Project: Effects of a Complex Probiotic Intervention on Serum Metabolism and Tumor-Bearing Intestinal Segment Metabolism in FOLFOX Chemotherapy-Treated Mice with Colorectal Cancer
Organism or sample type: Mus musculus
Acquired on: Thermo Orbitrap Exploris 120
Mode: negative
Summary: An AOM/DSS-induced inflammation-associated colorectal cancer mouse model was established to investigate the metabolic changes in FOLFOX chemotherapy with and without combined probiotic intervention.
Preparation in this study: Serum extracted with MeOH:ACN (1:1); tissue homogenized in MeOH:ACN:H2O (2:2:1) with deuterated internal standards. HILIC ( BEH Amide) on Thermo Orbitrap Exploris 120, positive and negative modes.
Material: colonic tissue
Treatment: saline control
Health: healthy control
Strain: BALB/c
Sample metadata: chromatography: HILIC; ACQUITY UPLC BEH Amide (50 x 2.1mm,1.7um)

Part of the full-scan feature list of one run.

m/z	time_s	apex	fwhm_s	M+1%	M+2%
477.068	250	1.7e5	3	-	-
567.099	250	1.5e5	3	-	-
531.077	250	1.5e5	3	-	-
422.059	250	1.4e5	3	-	-
175.024	251	1.4e6	3	-	-
359.063	251	9.1e5	3	12	20
285.012	251	4.8e5	3	-	-
445.052	251	4.2e5	3	-	-
236.987	251	2.7e5	9	-	-
375.037	251	2.6e5	3	-	-
272.088	251	2.1e5	3	-	-
157.014	251	1.9e5	3	-	-
441.066	251	1.9e5	3	-	-
435.047	251	1.9e5	3	-	-
457.041	251	1.7e5	3	-	-
244.022	252	3.6e5	7	-	-
311.975	252	1.7e5	2	-	-
347.038	252	1.1e6	5	11	-
376.042	252	4.7e5	3	-	-
328.991	252	3.5e5	5	-	-
270.985	252	2.7e5	13	-	-
349.053	252	2.3e5	6	-	-
269.942	252	2.1e5	18	-	-
281.978	252	1.8e5	21	-	-
369.020	252	1.8e5	6	-	-
398.026	252	1.6e5	4	-	-
300.048	253	1.3e6	8	8	-
282.974	253	6.5e5	18	-	-
383.014	253	5.6e5	3	-	-
330.995	253	5.0e5	16	-	-
289.948	253	3.5e5	18	-	-
132.995	253	3.5e5	17	-	-
313.003	253	3.2e5	20	-	-
199.001	253	3.0e5	8	-	-
235.008	253	2.0e5	18	-	-
195.905	253	1.9e5	18	-	-
274.032	253	1.9e5	11	-	-
243.027	253	1.8e5	4	-	-
343.992	253	1.6e5	6	-	-
312.986	253	1.5e5	18	-	-
287.952	254	8.2e5	17	-	-
209.975	254	4.0e5	18	-	-
254.014	254	3.9e5	10	-	-
281.014	254	3.8e5	16	11	-
204.014	254	3.7e5	3	-	-
196.985	254	3.1e5	8	-	-
272.882	254	2.9e5	17	-	-
290.944	254	2.0e5	18	-	-
210.972	254	1.6e6	18	-	-
194.905	254	1.2e6	16	-	-
270.938	254	8.1e5	20	-	-
146.965	254	6.3e5	14	-	-
235.953	254	4.3e5	8	-	-
350.987	254	3.6e5	4	-	-
143.991	254	2.6e5	17	-	-
101.980	254	2.5e5	16	-	-
154.062	254	2.2e5	20	-	-
145.014	254	1.8e5	6	-	-
198.954	254	1.6e5	18	-	-
299.005	254	1.3e5	19	-	-
261.072	255	8.7e5	3	-	-
211.996	255	7.1e5	4	-	-
255.985	255	5.2e5	3	-	-
315.023	255	3.3e5	4	-	-
368.998	255	2.2e5	4	-	-
172.957	255	2.2e5	17	-	-
110.970	255	1.9e5	18	-	-
283.027	255	1.7e5	16	-	-
390.980	255	1.6e5	10	-	-
117.019	256	1.5e6	4	4	-
275.088	256	7.2e5	6	-	-
262.953	256	5.1e5	15	-	-
161.009	256	4.9e5	4	-	-
173.965	256	4.6e5	15	-	-
651.095	256	1.4e5	4	-	-
366.926	256	3.7e5	18	19	-
247.056	256	2.4e5	3	-	-
205.035	256	2.1e5	12	-	-
340.929	256	1.6e5	8	-	-
426.020	257	7.4e5	5	11	-
338.065	257	3.7e5	4	-	-
166.975	257	3.0e5	5	-	-
196.976	257	2.6e5	4	-	-
273.001	257	1.6e5	4	-	-
448.002	257	1.3e5	5	-	-
326.988	258	2.2e5	4	-	-
324.972	258	2.1e5	4	-	-
288.995	258	2.0e5	6	-	-
384.993	258	1.9e5	4	-	-
254.899	259	1.6e6	4	-	-
214.941	259	8.3e5	5	-	-
310.929	259	7.8e5	5	-	-
347.001	259	6.4e5	4	10	-
370.923	259	4.6e5	3	-	-
176.956	259	4.1e5	5	-	-
332.938	259	3.6e5	4	-	-
274.933	259	3.3e5	6	-	-
258.959	259	3.0e5	5	-	-
581.085	259	2.8e5	3	-	-
307.993	259	2.4e5	4	-	-
239.952	259	2.3e5	5	-	-
285.995	259	2.2e5	4	-	-
268.915	259	2.1e5	4	-	-
436.986	259	2.0e5	6	-	-
352.912	259	1.8e5	3	-	-
266.951	259	1.7e5	6	-	-
255.899	259	1.6e5	4	-	-
296.915	259	1.6e5	4	-	-
274.923	259	1.5e5	4	-	-
581.131	259	1.4e5	3	-	-
311.975	259	4.8e5	3	-	-
348.915	259	2.3e5	16	18	-
312.854	259	1.6e5	21	-	-
203.023	259	1.5e5	42	-	-
289.032	260	8.7e5	6	8	-
116.928	260	3.6e5	36	-	-
201.025	261	9.4e5	43	-	-
189.003	261	3.2e5	4	-	-
314.975	261	1.2e6	3	-	-
217.002	261	6.9e5	38	-	-
362.049	261	4.4e5	6	12	-
289.114	261	4.3e5	4	-	-
200.965	261	3.2e5	16	-	-
325.008	261	2.1e5	4	-	-
610.111	262	4.1e5	4	27	-
184.001	262	1.7e5	6	-	-
337.039	262	1.6e5	8	-	-
154.947	262	1.5e5	19	-	-
293.996	263	4.2e5	10	-	-
372.969	264	8.2e5	9	15	6
425.079	264	6.8e5	7	16	8
311.975	264	4.4e5	3	-	-
371.973	264	2.2e5	8	-	-
282.957	264	1.4e5	14	-	-
341.024	264	4.0e5	13	-	-
370.999	264	1.6e5	11	-	-
378.980	265	9.6e5	4	-	-
349.016	265	5.1e5	3	-	-
300.996	265	2.9e5	6	-	-
498.939	265	2.8e5	3	-	-
639.009	265	1.9e5	3	-	-
336.999	265	1.7e5	6	-	-
541.033	265	1.6e5	3	-	-
514.913	265	1.6e5	3	-	-
260.975	265	1.5e5	8	-	-
208.946	265	1.4e5	10	-	-
519.050	266	1.1e6	3	15	-
415.003	266	1.1e6	5	10	-
177.003	266	8.5e5	3	-	-
286.980	266	3.4e5	3	-	-
394.954	266	3.2e5	4	-	-
298.931	266	2.9e5	7	-	-
492.931	266	2.6e5	4	-	-
416.965	266	2.4e5	4	-	-
612.889	266	2.1e5	3	-	-
596.915	266	2.1e5	3	-	-
310.956	266	1.2e6	6	5	-
347.001	266	8.8e5	7	10	-
476.957	266	8.1e5	5	-	-
574.934	266	6.0e5	4	-	-
331.006	266	3.2e5	3	-	-
326.988	266	2.0e5	10	-	-
590.907	266	2.0e5	4	-	-
523.056	266	2.0e5	8	-	-
451.048	266	1.9e5	5	-	-
694.891	266	1.8e5	3	-	-
358.947	266	1.8e5	8	-	-
672.909	266	1.6e5	3	-	-
445.014	266	1.6e5	10	-	-
710.864	266	1.6e5	3	-	-
570.796	266	1.4e5	4	-	-
496.931	266	1.3e5	3	-	-
372.910	266	1.3e5	4	-	-
254.899	267	1.2e6	8	-	-
357.980	267	4.9e5	4	16	-
312.918	267	2.8e5	5	-	-
273.001	267	2.4e5	5	-	-
240.975	267	2.2e5	10	-	-
340.967	267	2.0e5	9	-	-
324.972	267	1.8e5	7	-	-
294.907	267	1.5e5	6	-	-
481.165	267	1.3e5	5	-	-
216.928	268	1.4e6	46	-	-
252.942	268	1.4e6	8	-	-
582.116	268	1.0e6	3	-	-
252.951	268	1.0e6	8	-	-
184.985	268	6.9e5	20	-	-
198.917	268	6.0e5	44	-	-
532.841	268	3.6e5	25	-	-
264.951	268	2.1e5	3	-	-
646.789	268	1.9e5	22	-	-
350.927	268	1.8e5	7	-	-
268.982	268	1.8e5	14	-	-
242.990	268	1.3e5	9	-	-
314.904	268	1.7e6	30	-	-
344.985	268	2.7e5	4	-	-
322.956	269	2.3e5	3	-	-
282.962	269	1.5e5	10	-	-
493.880	269	1.3e5	9	-	-
136.964	270	1.4e6	3	-	-
357.946	270	6.8e5	8	-	-
259.970	270	6.8e5	7	-	-
694.919	270	3.6e5	6	-	-
749.853	270	2.5e5	7	-	-
387.116	270	2.4e5	5	-	-
477.906	270	1.8e5	9	-	-
379.928	270	1.7e5	7	-	-
710.894	270	1.5e5	5	-	-
275.016	270	1.4e5	5	-	-
237.988	271	1.5e6	7	-	-
329.986	271	1.0e6	3	-	-
455.924	271	5.8e5	8	-	-
454.975	271	5.7e5	8	-	-
651.876	271	4.8e5	9	-	-
433.941	271	4.6e5	7	-	-
258.985	271	3.1e5	3	-	-
574.960	271	2.9e5	6	-	-
373.921	271	2.6e5	7	-	-
770.914	271	2.4e5	5	-	-
792.896	271	2.4e5	6	-	-
575.883	271	2.3e5	8	-	-
596.942	271	2.2e5	5	-	-
629.894	271	2.1e5	7	-	-
569.873	271	1.7e5	8	-	-
222.014	271	1.7e5	8	-	-
715.983	271	1.6e5	3	-	-
555.863	271	1.6e5	7	-	-
400.988	271	1.5e5	5	-	-
219.977	271	1.5e5	8	-	-
591.856	271	1.5e5	9	-	-
281.030	271	1.5e5	5	-	-
498.966	271	1.5e5	5	-	-
890.872	271	1.3e5	5	-	-
531.918	271	5.2e5	7	-	-
672.937	271	4.5e5	5	-	-
390.899	271	4.1e5	14	-	-
553.901	271	3.8e5	8	-	-
335.965	271	3.7e5	7	-	-
471.897	271	2.6e5	7	-	-
282.952	271	1.5e5	17	-	-
771.834	271	1.4e5	9	-	-
412.881	272	1.5e6	22	-	-
194.937	272	1.3e6	21	-	-
158.925	272	6.1e5	19	-	-
296.981	272	5.0e5	16	-	-
667.850	272	2.4e5	7	-	-
673.858	272	2.4e5	8	-	-
178.884	272	2.4e5	13	-	-
689.832	272	2.1e5	7	-	-
275.943	272	1.9e5	8	-	-
314.991	272	1.4e5	15	-	-
295.985	272	1.3e5	13	-	-
197.894	273	3.1e5	25	18	-
526.832	273	2.1e5	21	-	-
330.095	273	2.0e5	7	-	-
466.027	273	1.3e5	6	-	-
512.821	273	4.0e5	19	-	-
667.062	273	1.7e5	4	-	-
610.798	273	1.4e5	18	-	-
305.068	274	8.0e5	4	25	-
709.119	274	7.7e5	4	31	14
428.855	274	5.4e5	22	-	-
198.964	274	4.5e5	5	-	-
510.859	274	3.5e5	21	-	-
414.845	274	2.6e5	19	-	-
368.050	274	2.1e5	7	-	-
564.004	274	1.7e5	7	-	-
807.096	274	1.5e5	3	-	-
731.101	274	1.4e5	3	-	-
633.125	274	1.4e5	3	-	-
358.964	275	1.1e6	5	9	-
286.980	275	4.2e5	7	-	-
98.973	275	1.4e5	24	-	-
519.030	276	2.8e5	7	-	-
714.983	276	1.7e5	6	-	-
617.006	276	1.6e5	6	-	-
812.960	276	1.5e5	7	-	-
421.053	276	1.4e5	7	-	-
191.004	277	1.5e5	10	-	-
323.077	277	1.5e5	6	32	-
475.988	278	1.8e6	8	6	4
280.035	278	1.7e6	8	6	-
168.042	278	1.2e6	8	4	-
573.964	278	9.3e5	8	-	-
497.970	278	5.7e5	9	-	-
595.947	278	5.5e5	9	-	-
693.923	278	4.0e5	9	-	-
561.077	278	3.5e5	5	13	-
671.941	278	3.2e5	8	-	-
659.053	278	3.1e5	6	16	-
757.030	278	2.4e5	6	-	-
463.100	278	2.3e5	6	-	-
855.006	278	2.1e5	6	-	-
415.967	278	1.6e5	9	-	-
709.896	278	1.5e5	9	-	-
617.928	278	1.4e5	11	-	-
779.011	278	1.4e5	7	-	-
681.035	278	1.3e5	6	-	-
519.953	278	1.3e5	11	-	-
186.964	279	1.3e6	32	-	-
378.011	279	9.8e5	8	8	-
513.944	279	2.1e5	10	-	-
611.920	279	2.1e5	9	-	-
362.037	279	1.7e5	9	-	-
583.059	279	1.4e5	5	-	-
399.993	279	4.5e5	9	-	-
191.030	279	3.3e5	53	-	-
791.899	279	2.3e5	9	-	-
715.905	279	1.4e5	11	-	-
217.015	279	1.4e5	22	-	-
194.928	280	2.5e5	19	-	-
288.986	280	1.8e5	19	-	-
98.955	281	1.6e5	21	-	-
338.987	282	6.5e5	13	8	-
243.894	282	1.4e5	14	-	-
534.803	282	2.6e5	10	-	-
330.951	282	1.6e5	13	-	-
330.879	283	5.3e5	31	-	-
450.838	283	3.1e5	43	-	-
314.893	283	1.4e5	42	-	-
254.912	284	1.8e6	34	-	-
334.878	284	9.7e5	24	6	-
630.816	284	2.0e5	23	-	-
570.796	284	1.4e5	25	-	-
236.902	284	1.2e6	36	-	-
291.082	284	7.1e5	13	-	-
336.886	284	5.1e5	34	-	-
232.902	284	4.1e5	47	-	-
345.926	284	3.6e5	15	-	-
548.814	284	3.2e5	24	-	-
312.941	284	3.0e5	11	-	-
454.837	284	2.3e5	29	-	-
174.937	284	2.3e5	33	-	-
539.947	284	2.1e5	9	16	-
394.845	284	1.6e5	10	-	-
554.823	284	1.4e5	20	-	-
434.864	285	4.1e5	42	-	-
171.910	286	5.1e5	15	-	-
314.879	286	5.1e5	30	-	-
191.007	286	3.4e5	51	-	-
191.028	287	3.1e5	41	-	-
191.034	287	1.6e5	40	-	-
586.993	287	1.9e5	9	-	-
565.010	287	1.8e5	8	-	-
173.104	288	1.2e6	14	7	-
270.938	288	9.9e5	31	-	-
467.034	288	4.3e5	9	-	-
159.965	288	3.3e5	52	-	-
293.062	288	2.8e5	17	-	-
269.942	288	2.6e5	31	-	-
271.080	288	2.6e5	13	-	-
489.017	288	2.2e5	12	-	-
156.936	288	2.1e5	30	-	-
369.057	288	1.4e5	9	-	-
228.920	289	1.3e6	29	-	-
391.039	289	2.6e5	12	-	-
341.998	289	2.3e5	12	-	-
255.106	289	2.1e5	19	-	-
191.010	289	3.3e5	50	-	-
111.008	291	1.6e6	52	-	-
282.974	291	5.2e5	35	-	-
145.098	291	4.3e5	12	-	-
356.860	293	2.6e5	32	-	-
323.145	293	1.6e5	7	-	-
149.046	293	1.4e5	82	-	-
118.998	294	4.5e5	32	-	-
210.972	299	8.5e5	35	-	-
456.846	299	1.5e5	30	-	-
352.860	301	3.4e5	35	-	-
396.854	301	1.6e5	26	-	-
472.820	301	1.6e5	30	-	-
385.005	302	3.1e5	26	19	-
116.982	302	2.5e5	32	-	-
293.996	303	5.9e5	25	-	-
164.071	304	1.4e5	116	-	-
274.871	305	5.2e5	29	-	-
280.909	305	1.4e5	35	-	-
374.844	305	1.3e5	30	-	-
312.854	307	5.7e5	25	-	-
415.016	307	1.8e5	20	-	-
274.989	307	1.6e5	27	-	-
209.975	308	2.2e5	35	-	-
314.857	308	2.1e5	22	-	-
352.848	309	2.1e5	20	25	-
234.913	309	1.4e6	18	-	-
371.973	309	7.9e5	20	-	-
273.882	309	6.1e5	21	-	-
312.890	309	5.8e5	11	17	-
350.859	309	5.8e5	10	29	-
450.947	309	5.2e5	19	23	13
246.949	309	4.0e5	31	-	-
310.854	309	3.9e5	26	-	-
309.855	309	3.9e5	24	-	-
306.856	309	3.5e5	25	-	-
348.915	309	3.4e5	30	18	-
290.945	309	3.3e5	32	-	-
311.855	309	2.5e5	23	-	-
308.854	309	2.3e5	23	-	-
284.919	309	1.7e5	18	-	-
270.888	309	1.5e5	20	-	-
